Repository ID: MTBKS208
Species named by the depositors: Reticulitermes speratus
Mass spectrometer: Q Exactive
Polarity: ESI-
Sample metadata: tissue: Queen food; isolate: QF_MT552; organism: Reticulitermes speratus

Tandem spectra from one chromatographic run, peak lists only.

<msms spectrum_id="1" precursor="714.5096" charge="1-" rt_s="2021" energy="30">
<mzs>714.5090 568.5294 488.5443 280.2352 279.2329 256.2362 255.2596 255.2326 253.2155 144.0914 140.0105 119.0984 95.9230</mzs>
<intensities>12 6 6 10 67 11 5 100 9 4 5 5 5</intensities>
</msms>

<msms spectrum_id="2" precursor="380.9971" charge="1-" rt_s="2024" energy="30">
<mzs>357.4403 255.2721 230.9854 137.5740 112.4150 91.5766 91.5715 85.7337 81.2819 59.2977 58.4500</mzs>
<intensities>31 29 33 27 26 100 34 26 27 21 23</intensities>
</msms>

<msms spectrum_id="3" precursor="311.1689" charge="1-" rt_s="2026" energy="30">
<mzs>311.1687 183.0106 174.9545 164.0264 163.7978 158.9762 130.9922</mzs>
<intensities>100 10 4 3 4 5 4</intensities>
</msms>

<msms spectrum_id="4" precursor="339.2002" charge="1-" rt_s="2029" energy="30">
<mzs>339.1999 183.0114 170.1223 87.1024 87.0206</mzs>
<intensities>100 7 5 5 6</intensities>
</msms>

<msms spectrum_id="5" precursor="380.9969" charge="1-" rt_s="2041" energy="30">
<mzs>357.7690 286.0648 185.1584 180.9876 173.2068 117.8879</mzs>
<intensities>79 100 78 99 72 74</intensities>
</msms>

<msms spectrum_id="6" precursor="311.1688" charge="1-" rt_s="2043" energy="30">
<mzs>311.1685 232.0173 183.0109 119.9813 55.9552</mzs>
<intensities>100 4 10 4 3</intensities>
</msms>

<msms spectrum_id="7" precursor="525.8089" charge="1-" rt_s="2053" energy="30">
<mzs>476.1011 300.6441 250.5798 105.0650 101.7796 91.5782 91.5723 66.8145 66.7474 62.7759 58.2159 56.2076 55.4751</mzs>
<intensities>42 36 36 33 36 72 100 33 32 30 30 35 31</intensities>
</msms>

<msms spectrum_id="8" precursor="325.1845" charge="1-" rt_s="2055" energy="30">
<mzs>325.1842 312.7281 309.3518 289.9058 279.8566 183.0112 88.0347 56.9362 50.9037</mzs>
<intensities>100 4 4 4 15 8 4 4 3</intensities>
</msms>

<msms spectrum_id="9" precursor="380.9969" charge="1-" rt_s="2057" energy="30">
<mzs>153.9659 91.5764 91.5715 70.5118 64.9110 60.3194 60.1397</mzs>
<intensities>49 100 59 39 34 39 36</intensities>
</msms>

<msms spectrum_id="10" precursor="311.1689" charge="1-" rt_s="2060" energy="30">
<mzs>311.1685 183.0100 171.9835 123.1169 50.9692</mzs>
<intensities>100 5 3 3 3</intensities>
</msms>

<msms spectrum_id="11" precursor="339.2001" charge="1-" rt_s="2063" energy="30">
<mzs>339.2000 231.9610 211.6658 183.0116 155.6947 121.2997 120.2135 91.5737 79.4288 54.5848 52.7642</mzs>
<intensities>100 5 6 6 5 5 6 11 5 4 4</intensities>
</msms>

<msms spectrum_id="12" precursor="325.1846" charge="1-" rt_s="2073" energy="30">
<mzs>325.1842 279.8571 183.0113 130.8458</mzs>
<intensities>100 14 10 3</intensities>
</msms>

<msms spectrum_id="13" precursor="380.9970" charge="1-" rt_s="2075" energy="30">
<mzs>230.9828 180.9887 120.9355 74.0027</mzs>
<intensities>96 100 83 75</intensities>
</msms>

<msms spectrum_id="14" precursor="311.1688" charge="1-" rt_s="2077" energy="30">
<mzs>311.1688 308.7033 308.6678 183.0097 150.0853 136.0569 54.0764</mzs>
<intensities>100 5 5 7 4 4 4</intensities>
</msms>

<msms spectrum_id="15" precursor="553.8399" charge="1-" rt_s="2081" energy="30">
<mzs>435.6908 283.7411 206.0941 174.0050 116.0005 83.8874</mzs>
<intensities>92 95 100 89 77 84</intensities>
</msms>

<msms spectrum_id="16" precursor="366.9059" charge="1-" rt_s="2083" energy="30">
<mzs>248.0772 230.8778 78.9730 64.0197</mzs>
<intensities>100 92 69 68</intensities>
</msms>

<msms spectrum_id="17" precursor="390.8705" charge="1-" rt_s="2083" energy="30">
<mzs>160.2600 108.5417 91.5765 76.4582 73.3919 72.7315 62.6703 54.6096 53.9539</mzs>
<intensities>29 27 100 29 25 24 23 24 24</intensities>
</msms>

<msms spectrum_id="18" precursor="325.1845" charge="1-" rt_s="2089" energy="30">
<mzs>325.1841 279.8570 183.0121 71.0737</mzs>
<intensities>100 14 7 4</intensities>
</msms>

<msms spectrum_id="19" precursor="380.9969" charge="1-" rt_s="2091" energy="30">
<mzs>348.0842 119.8833 84.9899 71.9242 60.9187</mzs>
<intensities>100 85 95 79 82</intensities>
</msms>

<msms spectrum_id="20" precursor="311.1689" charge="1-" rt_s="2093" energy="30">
<mzs>311.1690 276.8405 205.2292 183.0105 158.9771 63.8950</mzs>
<intensities>100 4 4 9 4 4</intensities>
</msms>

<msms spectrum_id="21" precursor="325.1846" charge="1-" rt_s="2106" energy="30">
<mzs>325.1843 279.8562 261.8904 183.0103 155.1504 153.0563 109.9200</mzs>
<intensities>100 10 6 7 4 4 4</intensities>
</msms>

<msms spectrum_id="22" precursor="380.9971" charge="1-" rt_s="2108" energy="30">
<mzs>180.9879 130.9918 130.1662 83.9159 63.0570</mzs>
<intensities>98 100 90 79 75</intensities>
</msms>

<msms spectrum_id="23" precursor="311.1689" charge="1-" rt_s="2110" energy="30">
<mzs>311.1689 183.0111 158.9760 71.0656</mzs>
<intensities>100 8 4 3</intensities>
</msms>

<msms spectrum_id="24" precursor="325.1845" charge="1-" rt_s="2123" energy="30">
<mzs>325.1840 314.1654 279.8564 263.2163 183.0111 144.8803 144.1550 116.9158 67.0652</mzs>
<intensities>100 5 15 5 13 4 5 4 4</intensities>
</msms>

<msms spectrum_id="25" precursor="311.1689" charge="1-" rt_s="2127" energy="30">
<mzs>311.1687 186.1912 183.0103 95.0484</mzs>
<intensities>100 5 10 4</intensities>
</msms>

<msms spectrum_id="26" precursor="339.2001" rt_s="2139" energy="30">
<mzs>339.1998 149.5243 91.5781 91.5732 78.3679 63.4530</mzs>
<intensities>100 4 6 9 4 3</intensities>
</msms>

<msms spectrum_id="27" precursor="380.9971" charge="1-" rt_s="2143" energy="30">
<mzs>253.8653 218.3448 153.7211 135.5975 102.4698 91.5747 78.5931 74.0723 57.1637</mzs>
<intensities>37 28 33 27 27 100 27 28 23</intensities>
</msms>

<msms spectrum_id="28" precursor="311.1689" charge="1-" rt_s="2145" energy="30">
<mzs>311.1688 202.8349 183.0102 174.9557 158.9771 97.9125 75.9340 56.9140</mzs>
<intensities>100 3 8 5 3 3 3 3</intensities>
</msms>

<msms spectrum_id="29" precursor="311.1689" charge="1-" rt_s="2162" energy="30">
<mzs>311.1688 276.9716 251.7894 186.8502 183.0103 81.0837</mzs>
<intensities>100 3 3 3 6 3</intensities>
</msms>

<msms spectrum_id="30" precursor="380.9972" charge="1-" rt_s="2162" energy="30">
<mzs>185.8438 172.0115 121.1327 79.9345</mzs>
<intensities>92 92 100 97</intensities>
</msms>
